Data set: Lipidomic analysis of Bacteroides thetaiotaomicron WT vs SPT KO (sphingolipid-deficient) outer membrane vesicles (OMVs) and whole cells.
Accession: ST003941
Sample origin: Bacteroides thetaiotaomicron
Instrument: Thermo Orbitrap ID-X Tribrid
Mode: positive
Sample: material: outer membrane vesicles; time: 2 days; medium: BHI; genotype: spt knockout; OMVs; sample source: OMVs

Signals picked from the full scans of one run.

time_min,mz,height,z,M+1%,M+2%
4.23,380.337,6.3e4,-,-,-
4.23,599.062,6.1e4,-,-,-
4.23,433.193,5.9e4,-,-,-
4.23,437.128,5.8e4,-,-,-
4.23,487.231,5.6e4,-,-,-
4.23,815.247,5.0e4,-,-,-
4.24,335.165,2.9e5,1,19,-
4.24,255.279,2.3e5,1,21,-
4.24,680.333,1.4e5,1,37,-
4.24,330.210,1.3e5,1,18,-
4.24,258.243,8.9e4,-,-,-
4.24,425.135,8.5e4,-,-,-
4.24,605.080,8.1e4,1,27,-
4.24,492.317,6.3e4,-,-,-
4.24,829.262,5.3e4,-,-,-
4.25,356.280,1.3e5,1,26,-
4.25,497.272,1.1e5,1,26,-
4.25,369.125,9.9e4,1,21,-
4.25,345.189,5.8e4,-,-,-
4.25,301.216,5.6e4,-,-,-
4.25,280.225,5.5e4,-,-,-
4.25,279.279,1.9e5,1,26,-
4.25,424.363,1.2e5,1,25,-
4.25,533.388,1.2e5,-,-,-
4.25,504.320,8.7e4,1,18,-
4.25,664.463,7.1e4,1,36,-
4.25,404.337,5.5e4,-,-,-
4.25,448.363,5.4e4,-,-,-
4.26,542.207,5.7e4,-,-,-
4.27,309.204,2.7e5,-,-,-
4.27,199.169,1.5e5,-,-,-
4.27,468.389,1.2e5,-,-,-
4.27,287.222,1.2e5,-,-,-
4.27,353.266,7.9e4,-,-,-
4.28,697.432,8.9e4,2,123,-
4.28,279.232,5.9e4,-,-,-
4.29,296.921,2.8e5,-,-,-
4.29,675.419,1.9e5,2,112,-
4.29,214.918,1.7e5,-,-,-
4.29,512.415,1.2e5,-,-,-
4.29,324.952,7.7e4,-,-,-
4.29,400.306,2.2e5,1,39,-
4.29,338.909,2.1e5,-,-,-
4.29,468.867,2.0e5,-,-,-
4.29,576.411,2.0e5,-,-,-
4.29,482.883,1.7e5,-,-,-
4.29,620.437,1.7e5,-,-,-
4.29,383.280,1.5e5,-,-,-
4.29,512.379,1.4e5,-,-,-
4.29,302.938,1.4e5,-,-,-
4.29,364.908,1.3e5,-,-,-
4.29,352.319,1.3e5,-,-,-
4.29,386.864,1.2e5,-,-,-
4.29,427.306,1.1e5,-,-,-
4.29,262.217,1.1e5,-,-,-
4.29,474.884,1.0e5,-,-,-
4.29,282.905,8.6e4,-,-,-
4.29,436.850,8.3e4,-,-,-
4.29,518.853,8.2e4,-,-,-
4.29,226.180,7.7e4,-,-,-
4.29,260.960,7.5e4,-,-,-
4.29,343.211,6.8e4,-,-,-
4.30,400.879,2.4e5,-,-,-
4.30,312.326,2.2e5,-,-,-
4.30,779.376,2.2e5,2,83,-
4.30,434.275,2.0e5,-,-,-
4.30,1112.674,1.6e5,-,-,-
4.30,318.876,1.3e5,-,-,-
4.30,556.442,1.3e5,-,-,-
4.30,270.922,1.2e5,-,-,-
4.30,288.922,1.2e5,-,-,-
4.30,634.452,1.2e5,-,-,-
4.30,346.908,1.1e5,-,-,-
4.30,332.213,1.0e5,-,-,-
4.30,708.490,8.9e4,-,-,-
4.30,316.953,7.7e4,-,-,-
4.30,556.405,7.1e4,-,-,-
4.30,427.379,6.8e4,-,-,-
4.30,550.870,6.8e4,-,-,-
4.30,248.966,6.7e4,-,-,-
4.30,284.937,5.8e4,-,-,-
4.31,461.260,3.1e5,1,31,-
4.31,1068.647,2.5e5,1,65,-
4.31,546.400,2.3e5,1,32,-
4.31,310.310,2.0e5,-,-,-
4.31,515.264,1.8e5,-,-,-
4.31,585.201,1.8e5,-,-,-
4.31,414.895,1.4e5,-,-,-
4.31,653.188,1.2e5,-,-,-
4.31,406.896,1.1e5,-,-,-
4.31,378.924,1.0e5,-,-,-
4.31,496.898,8.9e4,-,-,-
4.31,234.950,7.7e4,-,-,-
4.31,328.477,7.2e4,-,-,-
4.31,274.274,6.3e4,-,-,-
4.31,432.895,5.4e4,-,-,-
4.31,502.374,2.5e5,1,37,-
4.31,591.218,1.9e5,-,-,-
4.31,537.246,1.8e5,-,-,-
4.31,599.217,1.5e5,-,-,-
4.31,501.248,1.2e5,-,-,-
4.31,1156.698,1.1e5,-,-,-
4.31,667.204,9.8e4,-,-,-
4.31,298.310,9.1e4,-,-,-
4.31,590.426,7.9e4,-,-,-
4.31,540.220,7.8e4,-,-,-
4.32,477.301,3.4e5,2,69,-
4.32,297.082,8.0e4,-,-,-
4.32,458.348,6.3e4,-,-,-
4.32,380.301,5.8e4,-,-,-
4.33,455.288,1.7e5,2,56,-
4.33,433.275,5.4e4,-,-,-
4.34,437.194,4.9e4,-,-,-
4.35,672.411,3.0e5,1,34,9
4.35,390.285,2.2e5,1,21,-
4.35,628.385,1.9e5,1,38,12
4.35,395.241,1.2e5,1,23,-
4.35,339.157,8.4e4,-,-,-
4.35,324.251,7.4e4,1,21,-
4.35,302.269,5.4e4,-,-,-
4.35,584.358,1.3e5,1,36,-
4.35,540.332,7.4e4,1,47,-
4.35,365.167,7.2e4,-,-,-
4.35,401.128,6.8e4,-,-,-
4.37,822.395,6.5e4,2,98,-
4.37,299.222,2.6e5,1,18,-
4.37,527.305,1.3e5,1,29,-
4.37,321.204,9.5e4,-,-,-
4.38,438.343,4.9e4,-,-,-
4.39,428.301,1.3e5,1,24,-
4.39,472.327,2.5e5,1,23,-
4.39,392.314,6.1e4,-,-,-
4.40,516.353,2.7e5,1,33,-
4.40,520.312,1.1e5,1,21,-
4.40,525.267,9.2e4,1,23,-
4.40,281.295,6.5e4,-,-,-
4.41,560.380,2.8e5,1,31,-
4.41,604.406,2.3e5,1,39,7
4.41,692.458,1.1e5,1,47,-
4.41,326.378,1.0e5,1,23,-
4.41,759.393,6.2e4,1,38,-
4.41,736.485,5.3e4,1,49,-
4.41,299.306,4.9e4,-,-,-
4.41,371.102,4.8e4,-,-,-
4.41,256.300,4.8e4,-,-,-
4.41,648.432,1.8e5,1,29,-
4.41,285.242,1.4e5,1,19,-
4.41,297.082,9.6e4,-,-,-
4.41,307.224,6.1e4,1,21,-
4.41,297.046,5.8e4,-,-,-
4.41,305.295,5.6e4,-,-,-
4.41,355.070,5.0e4,-,-,-
4.42,223.064,6.6e4,-,-,-
4.43,353.267,1.9e5,-,-,-
4.44,272.258,3.2e5,1,18,-
4.45,454.374,1.4e5,1,36,-
4.45,586.453,7.3e4,-,-,-
4.45,393.321,6.0e4,-,-,-
4.46,402.358,2.1e5,1,25,-
4.46,577.107,1.7e5,1,34,-
4.46,305.269,1.4e5,-,-,-
4.46,410.348,1.2e5,-,-,-
4.46,713.319,1.1e5,1,51,-
4.46,382.293,9.8e4,1,21,-
4.46,366.322,8.7e4,-,-,-
4.46,569.108,7.8e4,-,-,-
4.46,456.209,7.4e4,-,-,-
4.46,509.119,5.5e4,-,-,-
4.46,749.053,5.2e4,-,-,-
4.46,843.277,4.8e4,-,-,-
4.47,433.133,3.2e5,1,28,-
4.47,397.172,2.6e5,1,23,-
4.47,501.121,2.2e5,1,21,-
4.47,447.149,2.1e5,1,21,-
4.47,515.136,1.8e5,1,26,-
4.47,415.183,1.6e5,1,15,-
4.47,349.295,1.5e5,1,18,-
4.47,527.130,1.4e5,-,-,-
4.47,498.400,1.4e5,-,-,-
4.47,457.193,1.3e5,1,23,-
4.47,541.146,1.3e5,-,-,-
4.47,465.159,1.3e5,1,28,-
4.47,708.364,1.2e5,1,47,-
4.47,563.091,1.2e5,-,-,-
4.47,697.354,1.0e5,1,41,-
4.47,424.183,1.0e5,-,-,-
4.47,740.597,9.9e4,-,-,-
4.47,360.311,9.6e4,1,19,-
4.47,591.122,9.6e4,1,29,-
4.47,447.209,9.2e4,-,-,-
4.47,681.065,9.1e4,-,-,-
4.47,781.307,8.8e4,-,-,-
4.47,619.095,8.5e4,-,-,-
4.47,542.426,8.2e4,1,32,-
4.47,443.305,7.9e4,-,-,-
4.47,613.078,7.8e4,-,-,-
4.47,599.062,6.9e4,-,-,-
4.47,745.346,6.1e4,-,-,-
4.47,687.082,5.8e4,-,-,-
4.47,451.144,5.7e4,-,-,-
4.47,695.081,5.1e4,-,-,-
4.47,443.177,5.0e4,-,-,-
4.47,495.104,5.0e4,-,-,-
4.47,537.092,4.9e4,-,-,-
4.47,400.378,1.3e5,1,34,-
4.47,605.079,1.0e5,1,28,-
4.47,439.150,9.3e4,-,-,-
4.47,583.124,8.4e4,-,-,-
4.47,719.336,8.1e4,-,-,-
4.47,546.375,6.8e4,2,39,-
4.47,738.443,6.3e4,-,-,-
4.47,554.426,6.0e4,-,-,-
4.47,518.111,4.9e4,-,-,-
4.48,281.209,1.2e5,-,-,-
4.48,502.349,8.5e4,2,53,-
4.48,462.237,8.1e4,-,-,-
4.48,321.240,6.9e4,-,-,-
4.48,438.379,5.6e4,-,-,-
4.48,743.397,5.6e4,-,-,-
4.48,287.198,5.0e4,-,-,-
4.48,590.401,4.9e4,-,-,-
4.48,466.374,1.2e5,1,36,-
4.48,524.361,9.0e4,2,55,-
4.48,299.258,8.9e4,-,-,-
4.48,510.400,7.8e4,1,39,-
4.48,422.348,7.7e4,-,-,-
4.49,228.232,2.2e5,1,14,-
4.49,313.274,1.9e5,1,17,-
4.50,480.335,1.2e5,2,43,-
4.50,942.636,8.2e4,1,50,-
4.50,817.432,5.6e4,1,64,-
4.50,414.297,5.4e4,2,54,-
4.50,795.450,5.1e4,-,-,-
4.50,898.610,1.8e5,1,52,18
4.50,436.309,9.8e4,2,57,-
4.50,394.329,8.6e4,-,-,-
4.50,639.460,6.3e4,1,44,-
4.50,280.264,5.5e4,-,-,-
4.50,441.216,5.5e4,-,-,-
4.50,298.274,5.4e4,-,-,-
4.50,449.809,5.0e4,-,-,-
4.51,475.276,3.2e5,1,26,-
4.51,529.280,1.9e5,1,27,-
4.51,605.234,1.7e5,1,25,-
4.51,599.217,1.7e5,1,36,-
4.51,515.264,1.6e5,1,20,-
4.51,551.262,1.6e5,-,-,-
4.51,899.563,1.3e5,1,54,-
4.51,619.249,1.1e5,1,30,-
4.51,921.545,9.8e4,1,52,-
4.51,681.220,8.6e4,1,35,-
4.51,883.598,8.3e4,1,41,-
4.51,543.263,7.9e4,-,-,-
4.51,528.296,7.4e4,-,-,-
4.51,703.175,6.7e4,-,-,-
4.51,554.236,6.3e4,-,-,-
4.51,717.191,5.6e4,-,-,-
4.51,462.353,5.4e4,-,-,-
4.51,673.221,5.2e4,-,-,-
4.51,655.220,4.9e4,-,-,-
4.52,394.317,2.5e5,1,26,-
4.52,613.232,1.6e5,1,22,-
4.52,641.204,8.5e4,-,-,-
4.52,667.204,7.1e4,1,29,-
4.52,395.291,5.3e4,-,-,-
4.52,411.322,2.7e5,1,20,-
4.52,455.348,1.3e5,1,32,-
4.52,253.128,8.5e4,-,-,-
4.53,315.180,3.1e5,1,19,-
4.53,291.232,1.2e5,1,28,-
4.53,529.374,8.9e4,-,-,-
4.53,421.316,6.4e4,-,-,-
4.53,247.206,6.3e4,-,-,-
4.53,335.258,5.0e4,-,-,-
4.54,463.303,2.5e5,1,19,-
4.54,352.282,1.2e5,1,20,-
4.54,330.300,1.1e5,-,-,-
4.54,507.329,9.7e4,1,30,-
4.54,381.261,8.0e4,-,-,-
4.54,906.673,7.4e4,-,-,-
4.54,790.552,6.0e4,1,53,-
4.54,404.293,5.1e4,2,42,-
4.54,499.374,4.9e4,-,-,-
4.54,702.500,3.3e5,1,41,8
4.54,377.236,1.4e5,1,18,-
4.54,746.527,1.1e5,1,48,-
4.54,426.306,6.4e4,2,50,-
4.54,399.218,6.1e4,-,-,-
4.55,365.194,8.1e4,-,-,-
4.56,316.285,1.6e5,1,20,-
4.56,401.301,7.1e4,-,-,-
4.56,360.363,6.9e4,-,-,-
4.57,300.326,1.1e5,1,23,-
4.58,488.900,5.6e4,-,-,-
4.58,251.047,2.3e5,1,12,-
4.58,440.277,1.0e5,1,18,-
4.60,311.294,2.0e5,1,21,-
4.60,399.272,1.7e5,1,23,-
4.60,398.363,2.1e5,1,24,-
4.60,358.332,1.9e5,1,19,-
4.63,352.282,5.3e4,-,-,-
4.63,344.280,5.1e4,-,-,-
4.64,381.217,5.0e4,-,-,-
4.65,325.235,9.3e4,1,20,-
4.66,328.321,2.0e5,1,20,-
4.66,732.547,2.0e5,1,43,11
4.66,776.573,1.1e5,1,43,-
4.66,372.347,9.9e4,1,23,-
4.66,820.600,6.7e4,1,49,-
4.66,688.521,3.4e5,1,40,9
4.67,548.301,1.7e5,1,43,-
4.67,589.328,1.3e5,1,41,-
4.67,271.206,7.5e4,-,-,-
4.67,384.260,1.3e5,1,17,-
4.67,509.331,1.1e5,1,27,-
4.67,396.309,5.2e4,-,-,-
4.68,389.215,3.3e5,-,-,-
4.68,254.248,6.4e4,-,-,-
4.68,496.898,5.1e4,-,-,-
4.69,239.149,8.4e4,-,-,-
4.69,309.326,2.4e5,1,23,-
4.69,253.214,1.4e5,1,13,-
4.69,491.374,5.3e4,2,78,-
4.69,344.316,5.0e4,-,-,-
4.70,345.240,1.2e5,1,24,-
4.70,964.715,5.4e4,1,57,-
4.71,340.285,9.2e4,1,21,-
4.71,439.314,7.3e4,-,-,-
4.71,601.472,2.4e5,1,18,-
4.71,692.495,6.3e4,-,-,-
4.72,604.442,8.4e4,1,35,-
4.73,275.258,1.7e5,1,16,-
4.73,516.390,1.7e5,1,28,-
4.73,336.311,1.7e5,1,15,-
4.73,447.149,1.4e5,1,24,-
4.73,560.416,1.0e5,1,30,-
4.73,515.136,9.7e4,-,-,-
4.73,411.188,9.6e4,-,-,-
4.73,648.468,8.0e4,1,47,-
4.73,461.165,7.9e4,1,25,-
4.73,591.123,7.0e4,-,-,-
4.73,297.240,6.7e4,-,-,-
4.73,597.140,5.1e4,-,-,-
4.73,453.166,5.0e4,-,-,-
4.73,472.363,3.4e5,1,27,-
4.73,451.363,2.3e5,1,22,-
4.73,385.179,2.1e5,1,23,-
4.73,589.327,2.0e5,1,31,-
4.73,411.311,2.0e5,1,28,-
4.73,548.301,1.6e5,1,37,-
4.73,363.197,1.3e5,1,19,-
4.73,329.245,1.1e5,1,28,-
4.73,443.214,1.1e5,1,28,-
4.73,529.152,8.1e4,-,-,-
4.73,544.385,6.7e4,-,-,-
4.73,358.241,6.6e4,-,-,-
4.73,479.175,5.4e4,-,-,-
4.73,397.201,5.1e4,-,-,-
4.74,500.358,1.3e5,1,30,-
4.74,473.324,7.7e4,-,-,-
4.75,305.248,1.1e5,1,23,-
4.75,327.253,8.6e4,-,-,-
4.75,327.229,6.1e4,-,-,-
4.76,456.332,3.1e5,1,25,-
4.76,255.232,2.6e5,1,17,-
4.76,393.193,2.2e5,1,18,-
4.76,605.407,2.1e5,1,33,-
4.76,237.221,1.7e5,1,17,-
4.76,509.135,1.5e5,1,19,-
4.76,455.163,1.5e5,1,19,-
4.76,583.425,1.0e5,-,-,-
4.76,667.377,9.3e4,1,51,-
4.76,627.109,8.2e4,-,-,-
4.76,673.394,8.0e4,1,43,-
4.76,290.269,7.0e4,-,-,-
4.76,396.167,5.3e4,-,-,-
4.76,611.423,5.3e4,-,-,-
4.76,480.390,5.3e4,-,-,-
4.77,447.164,1.9e5,1,22,-
4.77,441.147,1.8e5,1,21,-
4.77,523.150,1.8e5,1,23,-
4.77,461.180,1.6e5,1,23,-
4.77,404.301,1.0e5,-,-,-
4.77,551.123,8.8e4,1,21,-
4.77,286.274,8.3e4,-,-,-
4.77,529.167,8.3e4,-,-,-
4.77,537.166,7.7e4,-,-,-
4.77,735.365,6.7e4,-,-,-
4.77,613.094,5.6e4,-,-,-
4.77,559.122,5.6e4,-,-,-
4.77,545.106,5.1e4,-,-,-
4.77,436.363,5.1e4,-,-,-
4.77,524.416,4.9e4,-,-,-
4.77,412.306,3.2e5,1,28,-
4.77,296.295,1.8e5,1,22,-
4.77,308.256,9.8e4,1,18,-
4.77,515.152,9.5e4,1,23,-
4.77,242.248,7.4e4,1,16,-
4.77,565.139,7.4e4,-,-,-
4.77,409.256,5.1e4,-,-,-
